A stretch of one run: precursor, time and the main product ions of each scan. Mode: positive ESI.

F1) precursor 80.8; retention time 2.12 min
large (30-100%):
69.7
medium (10-30%):
78.8 60.9

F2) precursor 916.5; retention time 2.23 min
large (30-100%):
898.7 897.1 893.1 882.5 868.6 848.6 847.8 846.7 778.7
medium (10-30%):
899.7 897.8 892.4 890.3 881.4 869.8 869.2 833.6 642.9

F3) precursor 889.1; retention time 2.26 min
large (30-100%):
870.2 866.3 841.9 820.6 819.8 751.7
medium (10-30%):
871.0 869.4 865.4 855.6 853.6 846.7 845.8 843.2 842.6 839.7 821.4 683.7

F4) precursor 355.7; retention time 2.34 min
large (30-100%):
337.1 284.9 267.0
medium (10-30%):
338.2 336.4 326.9 319.3 308.9 287.0 164.8
small (0-10%):
339.0 334.1 311.1 310.2 294.9 288.1 281.1 218.9

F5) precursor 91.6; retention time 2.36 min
large (30-100%):
87.7 74.0 72.9 62.9
medium (10-30%):
80.5 72.0 60.9
small (0-10%):
78.9 55.1

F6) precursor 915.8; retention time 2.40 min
large (30-100%):
897.0 895.9 880.7 868.8 867.9 847.8 846.7 845.7 818.1 778.7 777.8
medium (10-30%):
897.9 892.7 882.2 881.4 865.5 848.8 711.0

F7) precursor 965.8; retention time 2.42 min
large (30-100%):
948.6 947.6 946.7 945.8 932.8 931.4 918.8 917.9 898.8 896.8 895.9 828.8 827.9
medium (10-30%):
934.6 930.9 909.4 898.0 829.8

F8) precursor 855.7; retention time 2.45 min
large (30-100%):
836.4 808.7 786.7 718.6
medium (10-30%):
837.9 837.1 832.6 832.0 823.6 821.9 820.3 809.7 807.9 805.8 805.2 787.7 785.9 650.8

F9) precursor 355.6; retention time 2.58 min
large (30-100%):
337.1 309.0
medium (10-30%):
338.1 336.3 310.1 288.2 287.0 285.8 284.9 266.9 219.0 164.9
small (0-10%):
339.1 328.8 328.1 326.8 312.0 311.1

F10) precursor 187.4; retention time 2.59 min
large (30-100%):
168.9 145.8 142.8
medium (10-30%):
169.9 158.9 154.9 145.0 144.0 141.0 131.0 74.0
small (0-10%):
174.8 167.9 163.8 142.0 126.9 116.0 82.0

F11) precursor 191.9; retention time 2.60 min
large (30-100%):
173.9 149.8 118.9
medium (10-30%):
174.9 172.9 163.9
small (0-10%):
163.0 161.9 150.9 146.9 144.8 135.0 123.9 122.7 114.9 100.9 62.8

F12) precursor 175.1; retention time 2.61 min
large (30-100%):
147.0 146.0
medium (10-30%):
130.9 129.9
small (0-10%):
155.7 143.1 142.4 132.9 113.9 107.0 58.2

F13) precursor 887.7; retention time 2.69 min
large (30-100%):
871.1 869.0 868.0 864.7 864.1 842.0 840.9 831.0 820.0 819.2 818.1 664.0
medium (10-30%):
872.4 869.9 853.8 739.8 739.1 644.4

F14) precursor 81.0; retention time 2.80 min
large (30-100%):
78.7 69.7
medium (10-30%):
60.9

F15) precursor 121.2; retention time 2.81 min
large (30-100%):
103.9 102.8 101.8 92.9 73.9
medium (10-30%):
105.0
small (0-10%):
109.9 108.4 107.0 93.9 91.0 88.9 79.0 75.0 71.9 58.9 57.9

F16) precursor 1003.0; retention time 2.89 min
large (30-100%):
984.9 984.1 983.6 979.6 978.7 977.5 968.7 960.4 956.0 955.2 936.1 935.0 934.1 933.5 927.5
medium (10-30%):
986.0 951.7 875.2

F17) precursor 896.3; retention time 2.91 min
large (30-100%):
878.9 878.0 877.4 876.8 872.0 862.7 851.3 849.1 828.5 826.9
medium (10-30%):
879.9 872.9 864.1 849.8 829.0 827.6 825.0 758.8

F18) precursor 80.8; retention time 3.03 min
large (30-100%):
78.7 69.8 60.7

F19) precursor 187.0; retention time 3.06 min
large (30-100%):
168.9 167.9
medium (10-30%):
157.9 144.9 142.8
small (0-10%):
177.2 174.2 170.0 158.9 156.0 145.8 142.0 140.9 139.9 130.9 126.9 112.9 81.9

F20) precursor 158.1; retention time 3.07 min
large (30-100%):
113.8
medium (10-30%):
140.9 140.0 131.0 114.9 73.9 71.0 70.0
small (0-10%):
144.1 131.5 129.9 117.0 111.9 103.0 86.0

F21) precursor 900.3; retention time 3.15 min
large (30-100%):
882.8 882.1 881.2 877.5 877.0 876.3 853.8 852.9 831.8
medium (10-30%):
880.6 871.2 868.0 864.9 840.3 832.5 830.9 814.9 762.7

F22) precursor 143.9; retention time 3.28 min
large (30-100%):
124.9 101.8 96.9
medium (10-30%):
134.3 131.4 125.9 122.5 119.8 103.8 100.9 97.8
small (0-10%):
132.2 123.2 106.9

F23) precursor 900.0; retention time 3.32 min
large (30-100%):
882.4 881.7 881.0 880.5 877.0 875.7 866.5 864.6 852.7 832.8 831.9 830.8
medium (10-30%):
883.1 872.9 868.5 865.8 853.8 762.8

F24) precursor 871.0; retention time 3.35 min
large (30-100%):
853.2 852.6 851.9 847.4 839.1 825.2 824.6 823.9 803.9 802.9 801.8 723.0 648.1
medium (10-30%):
848.6 844.4 840.9 838.0 823.3

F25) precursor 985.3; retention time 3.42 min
large (30-100%):
966.9 965.9 961.0 951.6 937.9 918.0 916.9 915.9
medium (10-30%):
967.7 962.2 960.0 952.8 941.1 915.2 910.1 848.0 838.9 786.1

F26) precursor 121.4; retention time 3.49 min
large (30-100%):
103.9 92.9
medium (10-30%):
108.8 105.0 102.9 94.0 78.9
small (0-10%):
106.8 89.0 79.8 74.9

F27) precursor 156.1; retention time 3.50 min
large (30-100%):
137.0 111.9
medium (10-30%):
138.0 109.9 80.9 73.8
small (0-10%):
129.9 126.9 113.8 112.9 110.9 108.9 96.8 94.9

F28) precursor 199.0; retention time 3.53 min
large (30-100%):
179.9 154.0
medium (10-30%):
181.0 162.9 155.0
small (0-10%):
157.9

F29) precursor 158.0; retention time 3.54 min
large (30-100%):
116.8 113.8 106.9
medium (10-30%):
141.9 139.0 128.6 112.9 98.9
small (0-10%):
152.0 147.1 140.1 129.1 126.7 124.8 109.1

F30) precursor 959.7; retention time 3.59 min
large (30-100%):
942.9 941.9 941.1 940.0 936.1 935.0 929.0 926.4 924.9 923.6 913.9 912.7 911.8 890.7 890.1 889.6 822.0
medium (10-30%):
886.1

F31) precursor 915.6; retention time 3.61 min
large (30-100%):
897.2 895.7 891.2 872.2 868.9 868.1 846.9 846.0 778.8 778.0
medium (10-30%):
882.5 880.3 870.1 865.6 848.0 830.1 816.1 767.2

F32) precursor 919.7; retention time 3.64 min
large (30-100%):
903.1 901.6 900.8 900.0 896.1 888.0 884.3 873.9 872.9 872.0 850.6 849.9 781.9
medium (10-30%):
891.4 886.0 851.7 842.4 698.0

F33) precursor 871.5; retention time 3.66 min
large (30-100%):
854.1 852.9 852.0 849.1 848.5 847.8 836.9 826.0 824.8 824.1 823.4 803.9 802.6 801.9 794.3 733.9 723.1 648.0

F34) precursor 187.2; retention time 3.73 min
large (30-100%):
168.9 167.9 145.9 142.8
medium (10-30%):
158.9 158.0 145.0 140.9 140.0 131.0
small (0-10%):
177.1 174.5 170.1 164.9 141.9 126.9 112.9 82.0

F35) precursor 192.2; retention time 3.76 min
large (30-100%):
173.9
medium (10-30%):
174.9 172.9 163.8 149.8 118.9
small (0-10%):
122.7 62.7 61.8

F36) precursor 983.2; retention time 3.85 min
large (30-100%):
965.6 964.2 963.6 949.6 947.6 935.9 914.8 914.0 913.3 845.7
medium (10-30%):
964.8 960.4 959.7 950.5 936.8 932.6 917.8 915.7

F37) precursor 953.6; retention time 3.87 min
large (30-100%):
935.0 934.2 933.7 918.4 906.8 905.9 885.8 884.8 884.1 815.7
medium (10-30%):
929.5 902.5 886.9 883.4 816.7 805.1 748.0 698.2

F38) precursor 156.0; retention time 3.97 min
large (30-100%):
137.0 111.9
medium (10-30%):
138.0 109.9 80.8
small (0-10%):
126.9 113.8 109.0 96.8 94.9 73.8

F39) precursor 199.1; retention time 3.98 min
large (30-100%):
181.0 179.9 154.0
medium (10-30%):
162.9 155.0
small (0-10%):
158.0 111.0

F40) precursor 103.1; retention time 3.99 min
large (30-100%):
90.3
medium (10-30%):
91.0 84.8 81.3
small (0-10%):
99.2 83.8 82.0

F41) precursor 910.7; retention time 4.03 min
large (30-100%):
893.0 892.0 891.0 887.6 874.5 864.1 862.7 842.8 841.9 840.7 773.8 772.8
medium (10-30%):
876.7 875.3 863.4 861.4 843.3 841.2

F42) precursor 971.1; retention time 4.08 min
large (30-100%):
956.3 953.7 952.2 951.3 947.3 935.9 923.8 902.7 901.8 833.8
medium (10-30%):
946.3 936.6 925.5 924.7 920.2 901.3 880.3 632.6

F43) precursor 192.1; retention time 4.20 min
large (30-100%):
173.9 118.9
medium (10-30%):
174.9 172.9 163.9 149.8
small (0-10%):
122.7 62.7 61.8

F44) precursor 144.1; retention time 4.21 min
large (30-100%):
124.9 103.8 101.8 96.9
medium (10-30%):
131.3 125.9 122.5 119.8 100.8 97.9
small (0-10%):
134.6 132.2 127.0 115.9 106.9 84.9 82.9 59.8

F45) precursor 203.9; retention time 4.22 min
large (30-100%):
186.0 185.0 134.8 73.8
medium (10-30%):
187.0 174.8 157.1 147.0 142.9
small (0-10%):
191.8 189.2 162.9 161.8 135.8 132.9 128.9 112.8 74.8

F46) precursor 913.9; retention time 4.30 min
large (30-100%):
895.5 894.6 867.8 866.8 844.8 844.1 776.8 776.1 708.6
medium (10-30%):
896.2 890.9 884.5 880.9 878.2 866.2 863.7 846.5 830.0

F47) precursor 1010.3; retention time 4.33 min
large (30-100%):
992.8 991.8 990.8 987.2 986.1 963.7 962.6 941.7 940.9 872.9
medium (10-30%):
977.5 976.8 975.6 974.8 968.4 967.8 945.0 874.0

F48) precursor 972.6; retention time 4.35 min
large (30-100%):
953.9 948.6 925.8 924.9 903.9 903.0 835.6 834.6
medium (10-30%):
953.2 949.4 947.8 939.5 938.4 922.6 908.1 873.2 771.5 767.7

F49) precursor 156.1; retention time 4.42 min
large (30-100%):
136.9 111.9
medium (10-30%):
137.9 109.9 80.8
small (0-10%):
126.9 113.8 110.9 108.9 96.8 94.9 73.9

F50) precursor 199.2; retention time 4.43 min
large (30-100%):
181.0 180.0 154.0
medium (10-30%):
162.9 155.0 111.0
small (0-10%):
182.0 171.0 170.1 157.9 153.0 124.9 95.0

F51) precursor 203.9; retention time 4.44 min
large (30-100%):
134.8
medium (10-30%):
186.0 185.0 142.8 73.8
small (0-10%):
189.1 187.0 174.9 168.0 163.0 161.9 157.9 156.9 146.9 143.9 129.0 112.8

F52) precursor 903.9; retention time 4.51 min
large (30-100%):
885.9 884.9 881.0 868.7 856.9 856.2 836.1 835.2 834.4 767.8 766.8
medium (10-30%):
888.7 879.6 876.4 861.3 845.5 836.8 766.1

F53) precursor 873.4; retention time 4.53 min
large (30-100%):
854.7 825.9 804.8 803.8 735.9
medium (10-30%):
853.8 851.7 849.0 845.0 840.4 839.5 837.8 828.6 827.0 824.1 817.4 805.8 736.9

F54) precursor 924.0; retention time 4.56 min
large (30-100%):
876.9 854.8 786.6
medium (10-30%):
904.8 901.3 900.1 889.4 878.0 875.6 873.5 855.9 854.2 650.8
small (0-10%):
906.0 904.3 862.9 857.2 787.9

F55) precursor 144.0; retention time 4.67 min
large (30-100%):
124.9 103.8 101.8 96.9
medium (10-30%):
132.1 131.3 125.9 119.8 100.9 97.9
small (0-10%):
134.5 126.9 122.5 115.9 107.0 84.9 82.8 59.8

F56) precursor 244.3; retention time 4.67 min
large (30-100%):
227.0 226.0 170.8
medium (10-30%):
225.0 217.0 177.0 176.0 174.9 155.9 147.1
small (0-10%):
228.1 216.0 215.0 201.1 198.1 181.1 119.9 107.9

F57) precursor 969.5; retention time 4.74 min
large (30-100%):
950.1 945.3 936.5 935.6 934.6 923.0 922.3 921.8 900.7 899.9 832.8 831.9
medium (10-30%):
945.9 933.3 926.4 923.6 919.0 676.2

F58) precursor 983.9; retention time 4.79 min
large (30-100%):
936.7 935.7 913.9 846.7 845.8
medium (10-30%):
967.4 965.2 964.7 964.1 957.5 951.5 949.7 946.1 937.5 918.0 917.3 916.1 914.7

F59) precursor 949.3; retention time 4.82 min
large (30-100%):
929.7 901.9 880.8
medium (10-30%):
931.5 930.9 925.5 904.5 902.8 883.8 879.6 812.9 811.7 743.8
small (0-10%):
932.2 924.9 914.1 903.4 898.8

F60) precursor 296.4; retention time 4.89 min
large (30-100%):
278.2 268.1 213.9
medium (10-30%):
286.0 279.1 277.2 267.0 266.1 250.1 249.1
small (0-10%):
284.9 269.0 253.0 252.0 251.2 239.1 228.9 227.9

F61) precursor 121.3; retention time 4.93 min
large (30-100%):
108.6 102.9 102.0 92.9 73.8
medium (10-30%):
104.8 104.0 79.0 58.9
small (0-10%):
106.8 95.0 94.0 91.9 90.9 88.9 74.9 64.9 59.9

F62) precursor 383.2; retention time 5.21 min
large (30-100%):
366.1 365.1 364.2 229.9 202.9
medium (10-30%):
367.2 354.3 353.5 340.3 336.9 323.1 246.2 242.2 229.2 214.0 212.1 201.0 191.1

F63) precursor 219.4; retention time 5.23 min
large (30-100%):
203.1 201.1 200.0 158.9 119.0 117.9
medium (10-30%):
211.1 202.0 190.1 176.8 175.2 117.1 102.0 82.6 73.9
small (0-10%):
150.0 132.0 72.0

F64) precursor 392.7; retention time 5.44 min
large (30-100%):
377.2 295.2 252.1
medium (10-30%):
378.2 375.2 360.3 320.1 253.1 239.1 238.1 230.1 175.0 161.0
small (0-10%):
334.2 306.2 292.1 281.2 278.1

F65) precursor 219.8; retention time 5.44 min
large (30-100%):
210.3 202.2 201.0 119.0 118.0 116.9
medium (10-30%):
203.2 190.9 176.0 172.0 150.0 149.1 129.4 120.0 101.9
small (0-10%):
192.4 177.1 151.1

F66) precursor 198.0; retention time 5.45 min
large (30-100%):
180.9 154.0
medium (10-30%):
179.9 179.0 155.1 137.9
small (0-10%):
182.0 169.0 152.9 152.0

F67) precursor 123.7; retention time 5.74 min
large (30-100%):
111.7 107.0 94.9 80.9
medium (10-30%):
110.8 106.0 105.0 96.0 81.9 66.8 56.9
small (0-10%):
102.4 101.9 78.9

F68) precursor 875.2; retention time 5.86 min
large (30-100%):
857.2 856.0 829.0 685.2 424.3
medium (10-30%):
858.3 830.2 828.2 826.7 808.0 802.3 801.3 729.0 728.1 704.0 701.1 653.1 532.1

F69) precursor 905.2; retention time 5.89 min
large (30-100%):
887.0 885.9 757.9 757.0 562.1
medium (10-30%):
888.0 882.7 881.1 861.4 858.7 857.9 832.0 830.8 829.9 825.1 814.2 728.1 701.2

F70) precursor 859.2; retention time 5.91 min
large (30-100%):
841.4 840.6 839.7 815.6 799.0 784.8 741.1 712.0 679.1
medium (10-30%):
842.1 814.0 741.7 696.4 651.1 636.9 621.1 619.4 516.1

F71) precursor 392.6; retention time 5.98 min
large (30-100%):
377.2 295.1 252.0
medium (10-30%):
378.2 375.3 361.3 360.2 320.2 306.1 281.1 253.0 239.0 238.0 230.1 175.0 161.0
small (0-10%):
296.1 292.1

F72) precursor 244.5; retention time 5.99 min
large (30-100%):
227.1 226.1
medium (10-30%):
228.0 217.1 181.0 175.9 170.9 155.9 146.9 115.0
small (0-10%):
225.1 216.0 208.8 200.1 198.1 185.0 129.0 120.0

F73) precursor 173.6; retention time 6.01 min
large (30-100%):
131.0
medium (10-30%):
145.0 131.9 116.9 104.8
small (0-10%):
156.0 154.9 149.9 128.0 126.9 118.9 92.9 91.0 80.9

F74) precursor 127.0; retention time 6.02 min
large (30-100%):
109.8 99.9 98.0 97.0 81.9 55.8
medium (10-30%):
108.9 99.0 84.0 71.9 69.8
small (0-10%):
84.9

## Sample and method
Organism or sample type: Streptomyces coelicolor
Mass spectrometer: LTQ FT
Preparation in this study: nanoDESI-MS directly from colonies on agar; polar and non-polar extraction solvents; LTQ FT instrument.
Run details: material: colony on agar; treatment: untreated control; strain: M145
Dataset: Streptomyces coelicolor vs. bacterial signaling molecules
MassIVE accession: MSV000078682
